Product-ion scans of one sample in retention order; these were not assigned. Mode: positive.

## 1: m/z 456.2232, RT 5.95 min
strong (>30%): 447.349 439.150 421.188 421.148 407.125 403.182 403.137 393.150 389.124 375.185 375.141 361.167 357.171 357.133 347.152 343.155 329.139 315.123

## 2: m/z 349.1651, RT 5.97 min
strong (>30%): 349.165 331.155 303.160 285.149
medium (5-30%): 313.144 271.134 257.154 243.138 239.143 229.123 215.107 211.113 201.091 171.117 159.117 157.102 145.101 119.086

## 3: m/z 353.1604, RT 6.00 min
strong (>30%): 353.159 335.150 317.176 317.138 307.154 289.144 275.129 271.133 257.118 247.132 243.138 229.123 215.108 187.112 159.117
medium (5-30%): 201.127 173.096 157.102

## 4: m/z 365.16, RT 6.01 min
strong (>30%): 365.159 347.150 301.144 99.044
medium (5-30%): 347.187 333.140 329.175 329.138 319.154 287.128 273.149 259.133 255.138 245.115 241.122 171.117 157.101 81.070

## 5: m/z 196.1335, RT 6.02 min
strong (>30%): 196.134 178.123
medium (5-30%): 164.107 150.092
weak (<5%): 163.099 154.050 152.107 150.128 136.076 133.065 122.096 122.060 113.964 109.101 108.081 107.086 105.070 95.086

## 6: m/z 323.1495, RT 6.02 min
strong (>30%): 323.149 305.139
medium (5-30%): 305.175 287.128 277.144 265.143 259.133 245.117 231.138 217.122 203.107 171.117 159.117 157.102 145.101 133.101 109.065 95.049

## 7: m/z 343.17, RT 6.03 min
strong (>30%): 343.173
medium (5-30%): 233.118 219.102 205.087 184.134 177.092 173.096 159.117 153.091 149.096 145.101 133.102 119.086 109.065 107.085 97.065 93.070 85.065

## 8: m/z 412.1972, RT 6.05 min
strong (>30%): 395.172 377.160 359.149 349.165 331.154 317.139 313.144
medium (5-30%): 363.143 345.134 335.150 331.191 303.160 299.128 285.149 271.133 257.117 229.122 225.129

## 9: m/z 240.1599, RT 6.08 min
strong (>30%): 240.158 208.134 176.107
medium (5-30%): 191.107 165.128 136.076 133.102 110.060
weak (<5%): 223.133 222.152 205.123 190.123 184.097 161.084 159.081 113.097 107.086 93.070

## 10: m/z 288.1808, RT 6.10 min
strong (>30%): 256.155 224.128 114.092 96.081
medium (5-30%): 288.179 228.160 206.118 178.123 146.118 129.091 115.076 111.044
weak (<5%): 180.139 161.081 143.070 129.055 97.065 83.049

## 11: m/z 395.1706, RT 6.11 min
strong (>30%): 395.170 377.160 363.146 359.150 349.164 331.155 317.139 313.143 299.128 285.149 271.133 229.123 171.117
medium (5-30%): 289.144 225.128 173.097 119.086 107.086

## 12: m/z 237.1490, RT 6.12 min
strong (>30%): 237.149
medium (5-30%): 219.138 181.086 177.128 163.076 159.117 137.060 135.081 131.086 121.065
weak (<5%): 173.133 139.075 133.101 119.086 109.065 107.086 99.044 93.070

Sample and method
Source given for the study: environmental samples
Mass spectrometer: Q Exactive
Preparation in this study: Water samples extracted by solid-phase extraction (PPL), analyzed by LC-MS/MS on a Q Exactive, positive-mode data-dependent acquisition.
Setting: coral reef, Moorea
Extract: solid-phase extraction (PPL)
Material: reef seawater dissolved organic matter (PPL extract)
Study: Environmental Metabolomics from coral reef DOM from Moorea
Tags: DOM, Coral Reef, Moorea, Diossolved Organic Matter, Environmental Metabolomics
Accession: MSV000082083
